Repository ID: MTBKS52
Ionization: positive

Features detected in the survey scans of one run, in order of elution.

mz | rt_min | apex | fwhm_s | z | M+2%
595.616 | 16.54 | 2.2e1 | 3 | - | -
686.680 | 16.54 | 2.0e1 | 5 | - | -
498.505 | 16.54 | 1.5e1 | 7 | - | -
453.797 | 16.54 | 1.0e1 | 6 | - | -
102.132 | 16.55 | 4.0e1 | 15 | - | -
664.681 | 16.55 | 3.0e1 | 5 | - | -
548.520 | 16.55 | 3.0e1 | 9 | - | -
674.659 | 16.55 | 2.6e1 | 9 | - | -
635.641 | 16.55 | 2.0e1 | 5 | - | -
604.584 | 16.56 | 4.3e1 | 7 | - | -
682.641 | 16.56 | 1.5e1 | 4 | - | -
555.567 | 16.56 | 1.3e1 | 6 | - | -
422.383 | 16.56 | 1.2e1 | 5 | - | -
492.472 | 16.56 | 1.1e1 | 4 | - | -
186.984 | 16.56 | 1.0e1 | 4 | - | -
158.970 | 16.56 | 1.0e1 | 7 | - | -
619.619 | 16.57 | 2.5e1 | 4 | - | -
601.553 | 16.57 | 1.9e1 | 8 | - | -
136.026 | 16.57 | 1.8e1 | 7 | - | -
613.543 | 16.57 | 1.6e1 | 5 | - | -
568.591 | 16.57 | 3.9e1 | 9 | - | -
603.562 | 16.57 | 2.5e1 | 4 | - | -
507.472 | 16.57 | 1.6e1 | 4 | - | -
571.493 | 16.57 | 1.5e1 | 4 | - | -
451.398 | 16.57 | 4.1e0 | 5 | - | -
624.643 | 16.58 | 4.0e1 | 5 | 1 | -
636.642 | 16.58 | 3.7e1 | 3 | - | -
605.597 | 16.58 | 3.2e1 | 4 | - | -
558.498 | 16.58 | 1.6e1 | 4 | - | -
105.956 | 16.58 | 1.3e1 | 3 | - | -
102.093 | 16.58 | 1.2e1 | 3 | - | -
554.565 | 16.59 | 3.4e1 | 5 | - | -
658.640 | 16.59 | 3.1e1 | 14 | - | -
600.547 | 16.59 | 2.5e1 | 8 | - | -
629.588 | 16.59 | 1.5e1 | 4 | - | -
514.551 | 16.59 | 1.2e1 | 5 | - | -
536.527 | 16.60 | 3.7e1 | 6 | - | -
630.607 | 16.60 | 3.5e1 | 5 | - | -
146.982 | 16.60 | 3.2e1 | 4 | - | -
623.640 | 16.60 | 2.7e1 | 8 | - | -
563.537 | 16.61 | 2.6e1 | 5 | - | -
651.675 | 16.61 | 2.5e1 | 4 | - | -
617.578 | 16.61 | 2.4e1 | 5 | - | -
587.532 | 16.61 | 1.4e1 | 6 | - | -
549.517 | 16.62 | 2.3e1 | 8 | - | -
532.490 | 16.62 | 1.9e1 | 5 | - | -
758.255 | 16.62 | 9.1e0 | 3 | - | -
310.325 | 16.62 | 6.1e0 | 5 | - | -
588.553 | 16.62 | 2.8e1 | 6 | - | -
102.083 | 16.62 | 2.1e1 | 5 | - | -
560.530 | 16.62 | 2.0e1 | 7 | - | -
648.650 | 16.63 | 3.7e1 | 15 | - | -
646.637 | 16.63 | 3.4e1 | 8 | - | -
605.587 | 16.63 | 3.0e1 | 4 | - | -
660.647 | 16.63 | 2.8e1 | 3 | - | -
658.629 | 16.63 | 2.3e1 | 7 | - | -
694.723 | 16.63 | 1.3e1 | 7 | - | -
927.257 | 16.63 | 1.3e1 | 5 | - | -
590.585 | 16.64 | 4.3e1 | 8 | - | -
663.677 | 16.64 | 1.9e1 | 8 | - | -
438.384 | 16.64 | 1.2e1 | 5 | - | -
580.583 | 16.65 | 3.8e1 | 3 | - | -
560.520 | 16.65 | 2.1e1 | 4 | - | -
581.589 | 16.66 | 3.4e1 | 11 | - | -
261.152 | 16.66 | 2.7e1 | 3 | - | -
596.627 | 16.67 | 3.5e1 | 7 | - | -
638.658 | 16.67 | 3.1e1 | 7 | - | -
103.963 | 16.67 | 2.4e1 | 17 | - | -
647.644 | 16.67 | 2.3e1 | 4 | - | -
537.511 | 16.67 | 1.8e1 | 4 | - | -
665.700 | 16.67 | 1.4e1 | 4 | - | -
619.459 | 16.67 | 1.1e1 | 5 | - | -
540.555 | 16.68 | 2.9e1 | 8 | - | -
574.548 | 16.68 | 2.1e1 | 5 | - | -
656.616 | 16.68 | 1.9e1 | 5 | - | -
527.442 | 16.68 | 9.1e0 | 6 | - | -
338.351 | 16.68 | 4.0e1 | 6 | - | -
624.646 | 16.68 | 3.0e1 | 4 | - | -
619.600 | 16.68 | 2.9e1 | 8 | - | -
652.672 | 16.68 | 2.8e1 | 3 | - | -
617.595 | 16.68 | 2.2e1 | 8 | - | -
588.560 | 16.68 | 2.2e1 | 3 | - | -
784.596 | 16.68 | 1.9e1 | 4 | - | -
626.560 | 16.68 | 1.2e1 | 6 | - | -
530.468 | 16.68 | 1.0e1 | 4 | - | -
564.558 | 16.69 | 4.3e1 | 6 | - | -
102.132 | 16.69 | 4.1e1 | 11 | - | -
579.580 | 16.69 | 3.3e1 | 9 | - | -
539.542 | 16.69 | 2.5e1 | 12 | - | -
661.672 | 16.69 | 2.0e1 | 10 | - | -
399.313 | 16.69 | 1.6e1 | 7 | - | -
705.726 | 16.69 | 1.4e1 | 8 | - | -
478.451 | 16.69 | 8.1e0 | 4 | - | -
550.537 | 16.70 | 3.9e1 | 11 | - | -
436.364 | 16.70 | 2.4e1 | 3 | - | -
611.631 | 16.70 | 1.8e1 | 4 | - | -
610.199 | 16.70 | 1.0e1 | 4 | - | -
273.174 | 16.71 | 3.2e1 | 3 | - | -
702.682 | 16.71 | 1.8e1 | 9 | - | -
359.226 | 16.71 | 1.4e1 | 4 | - | -
696.691 | 16.71 | 1.2e1 | 7 | - | -
685.631 | 16.71 | 1.1e1 | 4 | - | -
100.512 | 16.71 | 1.0e1 | 7 | - | -
630.595 | 16.72 | 3.3e1 | 11 | - | -
536.521 | 16.72 | 2.8e1 | 3 | - | -
565.545 | 16.72 | 2.3e1 | 4 | - | -
643.612 | 16.72 | 1.7e1 | 5 | - | -
226.962 | 16.72 | 1.2e1 | 4 | - | -
506.480 | 16.72 | 1.1e1 | 6 | - | -
632.626 | 16.73 | 3.8e1 | 10 | - | -
589.561 | 16.73 | 2.9e1 | 7 | - | -
623.622 | 16.73 | 2.7e1 | 4 | - | -
654.602 | 16.73 | 1.3e1 | 6 | - | -
644.618 | 16.73 | 3.0e1 | 8 | - | -
561.518 | 16.73 | 2.1e1 | 4 | - | -
626.661 | 16.73 | 1.7e1 | 5 | - | -
507.469 | 16.73 | 1.0e1 | 5 | - | -
592.579 | 16.74 | 4.1e1 | 6 | - | -
146.988 | 16.74 | 3.5e1 | 5 | - | -
591.578 | 16.74 | 2.5e1 | 5 | - | -
522.509 | 16.74 | 2.4e1 | 7 | - | -
547.496 | 16.74 | 1.8e1 | 4 | - | -
535.525 | 16.74 | 1.7e1 | 5 | - | -
482.469 | 16.75 | 1.9e1 | 4 | - | -
406.340 | 16.75 | 1.8e1 | 7 | - | -
173.087 | 16.75 | 1.2e1 | 14 | - | -
480.468 | 16.75 | 1.1e1 | 6 | - | -
504.462 | 16.75 | 9.1e0 | 5 | - | -
518.466 | 16.75 | 9.0e0 | 4 | - | -
520.500 | 16.76 | 1.7e1 | 6 | - | -
650.652 | 16.77 | 3.4e1 | 14 | - | -
690.686 | 16.77 | 2.7e1 | 11 | - | -
572.520 | 16.77 | 2.0e1 | 8 | - | -
571.490 | 16.77 | 1.9e1 | 3 | - | -
714.679 | 16.77 | 1.8e1 | 8 | - | -
498.500 | 16.77 | 1.6e1 | 5 | - | -
618.600 | 16.78 | 4.3e1 | 7 | - | -
524.526 | 16.78 | 2.9e1 | 7 | - | -
498.507 | 16.78 | 2.2e1 | 5 | - | -
556.567 | 16.78 | 2.0e1 | 4 | - | -
720.758 | 16.78 | 1.7e1 | 3 | - | -
519.470 | 16.78 | 1.4e1 | 3 | - | -
652.669 | 16.79 | 3.5e1 | 5 | - | -
614.561 | 16.79 | 2.5e1 | 6 | - | -
566.203 | 16.79 | 9.1e0 | 6 | - | -
167.042 | 16.79 | 8.1e0 | 4 | - | -
550.547 | 16.79 | 3.7e1 | 9 | - | -
550.193 | 16.79 | 2.8e1 | 4 | - | -
534.510 | 16.79 | 2.6e1 | 3 | - | -
615.560 | 16.79 | 2.2e1 | 4 | - | -
718.729 | 16.79 | 2.0e1 | 3 | - | -
540.186 | 16.79 | 1.6e1 | 3 | - | -
590.577 | 16.80 | 3.6e1 | 3 | - | -
505.453 | 16.80 | 1.3e1 | 4 | - | -
415.292 | 16.80 | 1.1e1 | 6 | - | -
182.197 | 16.81 | 3.6e1 | 30 | - | -
554.570 | 16.81 | 2.9e1 | 4 | - | -
149.025 | 16.81 | 2.5e1 | 6 | - | -
546.515 | 16.81 | 2.1e1 | 4 | - | -
927.234 | 16.81 | 1.3e1 | 5 | - | -
354.291 | 16.81 | 7.6e0 | 5 | - | -
646.641 | 16.82 | 3.9e1 | 5 | - | -
640.584 | 16.82 | 1.9e1 | 5 | - | -
136.028 | 16.82 | 1.3e1 | 5 | - | -
124.088 | 16.82 | 1.3e1 | 6 | - | -
591.568 | 16.83 | 3.6e1 | 4 | - | -
624.652 | 16.83 | 3.3e1 | 7 | - | -
659.607 | 16.83 | 2.7e1 | 4 | - | -
215.135 | 16.83 | 2.0e1 | 9 | - | -
532.498 | 16.83 | 1.4e1 | 5 | - | -
279.168 | 16.83 | 1.2e1 | 4 | - | -
496.498 | 16.84 | 1.8e1 | 6 | - | -
598.638 | 16.84 | 1.3e1 | 4 | - | -
618.598 | 16.84 | 4.1e1 | 8 | 1 | -
630.605 | 16.84 | 2.9e1 | 3 | - | -
567.571 | 16.84 | 2.8e1 | 7 | - | -
392.292 | 16.84 | 2.3e1 | 4 | - | -
359.252 | 16.84 | 2.0e1 | 5 | - | -
129.995 | 16.84 | 1.5e1 | 13 | - | -
748.724 | 16.84 | 6.1e0 | 4 | - | -
562.542 | 16.85 | 3.1e1 | 3 | - | -
539.548 | 16.85 | 2.2e1 | 6 | - | -
655.603 | 16.85 | 1.2e1 | 4 | - | -
495.483 | 16.85 | 1.0e1 | 4 | - | -
553.560 | 16.86 | 2.7e1 | 13 | - | -
644.607 | 16.86 | 2.7e1 | 3 | - | -
615.580 | 16.86 | 2.4e1 | 4 | - | -
480.472 | 16.86 | 1.1e1 | 4 | - | -
147.938 | 16.86 | 7.9e0 | 4 | - | -
112.121 | 16.86 | 7.8e0 | 5 | - | -
508.487 | 16.87 | 2.4e1 | 9 | - | -
103.959 | 16.87 | 2.2e1 | 6 | - | -
579.564 | 16.88 | 3.6e1 | 4 | - | -
589.542 | 16.88 | 2.6e1 | 12 | - | -
158.966 | 16.88 | 1.4e1 | 2 | - | -
509.478 | 16.88 | 1.3e1 | 2 | - | -
105.963 | 16.88 | 1.2e1 | 5 | - | -
733.743 | 16.88 | 9.1e0 | 4 | - | -
635.632 | 16.89 | 2.5e1 | 8 | - | -
563.533 | 16.89 | 2.3e1 | 6 | - | -
700.686 | 16.89 | 1.8e1 | 9 | - | -
517.450 | 16.89 | 1.4e1 | 5 | - | -
715.217 | 16.89 | 1.2e1 | 4 | - | -
568.583 | 16.90 | 3.6e1 | 5 | - | -
652.697 | 16.90 | 2.3e1 | 4 | - | -
547.517 | 16.90 | 1.9e1 | 5 | - | -
550.534 | 16.90 | 3.7e1 | 4 | - | -
535.503 | 16.90 | 2.1e1 | 9 | - | -
661.642 | 16.90 | 2.0e1 | 5 | - | -
273.174 | 16.91 | 3.6e1 | 9 | - | -
670.627 | 16.91 | 2.1e1 | 4 | - | -
632.626 | 16.92 | 3.8e1 | 3 | - | -
662.668 | 16.92 | 3.5e1 | 11 | - | -
619.599 | 16.92 | 3.0e1 | 5 | - | -
265.969 | 16.92 | 1.7e1 | 6 | - | -
599.525 | 16.92 | 1.6e1 | 11 | - | -
657.614 | 16.92 | 1.5e1 | 7 | - | -
315.187 | 16.92 | 1.0e1 | 3 | - | -
610.618 | 16.93 | 4.3e1 | 3 | - | -
526.538 | 16.93 | 2.6e1 | 5 | - | -
601.539 | 16.93 | 1.9e1 | 4 | - | -
646.631 | 16.94 | 4.1e1 | 7 | - | -
630.599 | 16.94 | 3.7e1 | 7 | - | -
595.589 | 16.94 | 2.7e1 | 6 | - | -
561.523 | 16.94 | 1.8e1 | 6 | - | -
654.618 | 16.94 | 1.2e1 | 5 | - | -
257.156 | 16.94 | 7.1e0 | 5 | - | -
536.526 | 16.95 | 3.3e1 | 6 | - | -
579.580 | 16.95 | 3.0e1 | 4 | - | -
666.671 | 16.95 | 2.5e1 | 3 | - | -
534.503 | 16.95 | 2.3e1 | 5 | - | -
124.092 | 16.95 | 1.9e1 | 9 | - | -
732.734 | 16.95 | 1.4e1 | 4 | - | -
641.608 | 16.95 | 1.3e1 | 5 | - | -
149.937 | 16.95 | 7.8e0 | 7 | - | -
102.133 | 16.96 | 3.9e1 | 5 | - | -
688.679 | 16.96 | 2.8e1 | 6 | - | -
510.502 | 16.96 | 2.1e1 | 4 | - | -
158.970 | 16.96 | 1.4e1 | 6 | - | -
552.566 | 16.97 | 4.1e1 | 4 | - | -
562.542 | 16.97 | 2.9e1 | 6 | - | -
674.674 | 16.97 | 2.1e1 | 3 | - | -
149.028 | 16.97 | 2.0e1 | 8 | - | -
686.679 | 16.97 | 1.9e1 | 4 | - | -
694.701 | 16.97 | 1.4e1 | 4 | - | -
682.643 | 16.97 | 1.3e1 | 4 | - | -
136.023 | 16.97 | 1.0e1 | 3 | - | -
728.700 | 16.97 | 1.0e1 | 6 | - | -
707.703 | 16.97 | 9.1e0 | 4 | - | -
374.313 | 16.98 | 2.9e1 | 4 | - | -
399.319 | 16.98 | 1.7e1 | 3 | - | -
706.722 | 16.98 | 1.6e1 | 3 | - | -
173.141 | 16.98 | 1.5e1 | 3 | - | -
211.180 | 16.99 | 2.7e1 | 4 | - | -
697.654 | 16.99 | 2.0e1 | 6 | - | -
249.180 | 16.99 | 2.0e1 | 4 | - | -
587.538 | 16.99 | 2.0e1 | 11 | - | -
631.608 | 16.99 | 1.8e1 | 4 | - | -
730.725 | 16.99 | 1.4e1 | 5 | - | -
338.531 | 16.99 | 1.0e1 | 3 | - | -
360.333 | 17.00 | 4.2e1 | 4 | - | -
193.165 | 17.00 | 3.6e1 | 3 | - | -
635.623 | 17.00 | 2.7e1 | 5 | - | -
175.151 | 17.00 | 1.9e1 | 4 | - | -
570.468 | 17.00 | 1.6e1 | 5 | - | -
543.464 | 17.00 | 1.2e1 | 5 | - | -
542.462 | 17.01 | 9.7e0 | 4 | - | -
590.574 | 17.01 | 3.8e1 | 9 | - | -
647.626 | 17.01 | 1.9e1 | 3 | - | -
544.492 | 17.01 | 1.6e1 | 8 | - | -
546.509 | 17.02 | 2.4e1 | 8 | - | -
537.529 | 17.02 | 2.3e1 | 4 | - | -
746.581 | 17.02 | 6.1e0 | 4 | - | -
646.643 | 17.03 | 4.2e1 | 5 | - | -
686.665 | 17.03 | 2.7e1 | 4 | - | -
714.704 | 17.03 | 1.7e1 | 3 | - | -
602.570 | 17.04 | 3.9e1 | 20 | - | -
638.667 | 17.04 | 3.3e1 | 5 | - | -
629.583 | 17.04 | 2.1e1 | 7 | - | -
513.515 | 17.04 | 1.7e1 | 4 | - | -
595.601 | 17.05 | 4.3e1 | 6 | - | -
607.598 | 17.05 | 3.8e1 | 6 | - | -
609.627 | 17.05 | 3.1e1 | 4 | - | -
649.661 | 17.05 | 2.8e1 | 4 | - | -
326.882 | 17.05 | 6.4e0 | 3 | - | -
680.695 | 17.06 | 4.1e1 | 4 | - | -
603.566 | 17.06 | 3.0e1 | 4 | - | -
496.490 | 17.06 | 2.1e1 | 7 | - | -
659.631 | 17.06 | 1.9e1 | 4 | - | -
102.093 | 17.06 | 1.9e1 | 7 | - | -
171.155 | 17.06 | 1.3e1 | 4 | - | -
752.720 | 17.06 | 1.1e1 | 4 | - | -
788.805 | 17.06 | 7.1e0 | 3 | - | -
577.550 | 17.06 | 3.4e1 | 5 | - | -
508.497 | 17.06 | 2.4e1 | 13 | - | -
687.651 | 17.06 | 2.0e1 | 7 | - | -
454.451 | 17.06 | 8.1e0 | 5 | - | -
588.561 | 17.07 | 3.9e1 | 9 | - | -
569.582 | 17.07 | 2.8e1 | 4 | - | -
539.549 | 17.07 | 2.6e1 | 5 | - | -
512.529 | 17.07 | 2.3e1 | 5 | - | -
640.668 | 17.07 | 2.1e1 | 5 | - | -
575.417 | 17.07 | 1.6e1 | 4 | - | -
591.569 | 17.08 | 4.3e1 | 6 | - | -
524.523 | 17.08 | 4.1e1 | 6 | - | -
619.605 | 17.08 | 4.1e1 | 5 | - | -
579.566 | 17.08 | 3.7e1 | 5 | - | -
551.527 | 17.08 | 3.4e1 | 4 | - | -
574.534 | 17.08 | 3.3e1 | 11 | - | -
563.547 | 17.08 | 2.8e1 | 4 | - | -
103.963 | 17.08 | 1.9e1 | 4 | - | -
215.131 | 17.08 | 1.8e1 | 9 | - | -
158.971 | 17.08 | 1.6e1 | 5 | - | -
511.503 | 17.08 | 1.6e1 | 5 | - | -
611.541 | 17.08 | 1.3e1 | 3 | - | -
473.389 | 17.08 | 9.1e0 | 5 | - | -
749.762 | 17.08 | 8.1e0 | 4 | - | -
522.510 | 17.09 | 3.4e1 | 18 | - | -
217.110 | 17.09 | 2.2e1 | 7 | - | -
671.626 | 17.09 | 1.8e1 | 12 | - | -
170.101 | 17.09 | 1.4e1 | 10 | - | -
589.551 | 17.10 | 3.5e1 | 11 | - | -
466.451 | 17.10 | 1.9e1 | 5 | - | -
705.699 | 17.10 | 1.7e1 | 6 | - | -
420.334 | 17.10 | 1.3e1 | 5 | - | -
746.566 | 17.10 | 1.1e1 | 4 | - | -
331.211 | 17.10 | 1.1e1 | 5 | - | -
602.573 | 17.11 | 3.9e1 | 5 | - | -
678.694 | 17.11 | 3.5e1 | 5 | - | -
560.520 | 17.11 | 3.1e1 | 5 | - | -
633.618 | 17.11 | 3.0e1 | 10 | - | -
537.519 | 17.11 | 2.9e1 | 2 | - | -
684.644 | 17.11 | 2.2e1 | 4 | - | -
535.488 | 17.11 | 2.0e1 | 3 | - | -
684.218 | 17.11 | 1.9e1 | 3 | - | -
182.197 | 17.12 | 4.2e1 | 11 | - | -
605.577 | 17.12 | 4.0e1 | 9 | - | -
614.569 | 17.12 | 3.4e1 | 4 | - | -
744.754 | 17.12 | 1.4e1 | 6 | - | -
619.591 | 17.12 | 3.2e1 | 4 | - | -
586.550 | 17.12 | 2.5e1 | 3 | - | -
391.288 | 17.12 | 2.4e1 | 6 | - | -
527.559 | 17.12 | 1.4e1 | 6 | - | -
731.702 | 17.12 | 1.4e1 | 5 | - | -
661.644 | 17.13 | 2.6e1 | 8 | - | -
129.996 | 17.13 | 2.4e1 | 6 | - | -
713.672 | 17.13 | 1.7e1 | 6 | - | -
505.458 | 17.13 | 1.3e1 | 7 | - | -
184.997 | 17.13 | 9.1e0 | 3 | - | -
112.020 | 17.13 | 6.1e0 | 6 | - | -
355.291 | 17.14 | 2.1e1 | 4 | - | -
558.507 | 17.14 | 1.9e1 | 5 | - | -
681.705 | 17.14 | 1.8e1 | 3 | - | -
625.546 | 17.14 | 1.6e1 | 7 | - | -
657.641 | 17.14 | 1.5e1 | 3 | - | -
331.222 | 17.14 | 1.4e1 | 4 | - | -
715.219 | 17.14 | 1.1e1 | 3 | - | -
493.449 | 17.14 | 1.1e1 | 5 | - | -
565.559 | 17.15 | 3.8e1 | 6 | - | -
539.531 | 17.15 | 3.1e1 | 5 | - | -
643.600 | 17.15 | 3.0e1 | 8 | - | -
698.229 | 17.15 | 1.6e1 | 5 | - | -
393.315 | 17.15 | 1.2e1 | 5 | - | -
631.598 | 17.16 | 2.9e1 | 11 | - | -
443.333 | 17.16 | 2.9e1 | 8 | - | -
510.517 | 17.16 | 2.6e1 | 3 | - | -
669.625 | 17.16 | 1.8e1 | 6 | - | -
574.544 | 17.17 | 3.9e1 | 9 | - | -
613.549 | 17.17 | 2.2e1 | 6 | - | -
686.209 | 17.17 | 2.1e1 | 5 | - | -
506.463 | 17.17 | 1.7e1 | 4 | - | -
762.761 | 17.17 | 9.9e0 | 5 | - | -
524.533 | 17.17 | 4.2e1 | 10 | - | -
551.536 | 17.17 | 3.5e1 | 4 | - | -
627.570 | 17.17 | 1.9e1 | 5 | - | -
102.097 | 17.17 | 1.8e1 | 4 | - | -
541.570 | 17.17 | 1.6e1 | 10 | - | -
740.706 | 17.17 | 1.6e1 | 3 | - | -
468.459 | 17.17 | 1.4e1 | 10 | - | -
716.232 | 17.17 | 9.1e0 | 6 | - | -
419.324 | 17.18 | 3.6e1 | 5 | - | -
677.668 | 17.18 | 3.1e1 | 4 | - | -
597.616 | 17.18 | 2.8e1 | 3 | - | -
533.480 | 17.18 | 2.6e1 | 3 | - | -
525.529 | 17.18 | 2.0e1 | 5 | - | -
480.465 | 17.18 | 1.7e1 | 4 | - | -
124.091 | 17.18 | 1.4e1 | 3 | - | -
730.727 | 17.19 | 2.4e1 | 4 | - | -
422.377 | 17.19 | 1.3e1 | 5 | - | -
548.523 | 17.20 | 3.8e1 | 15 | - | -
553.554 | 17.20 | 3.2e1 | 9 | - | -
625.674 | 17.20 | 2.0e1 | 4 | - | -
519.486 | 17.20 | 1.6e1 | 7 | - | -
111.025 | 17.20 | 1.5e1 | 4 | - | -
640.621 | 17.21 | 3.7e1 | 4 | - | -
704.708 | 17.21 | 3.3e1 | 10 | - | -
103.961 | 17.21 | 2.5e1 | 11 | - | -
170.105 | 17.21 | 1.2e1 | 5 | - | -
672.638 | 17.22 | 4.1e1 | 5 | - | -
609.615 | 17.22 | 3.8e1 | 6 | - | -
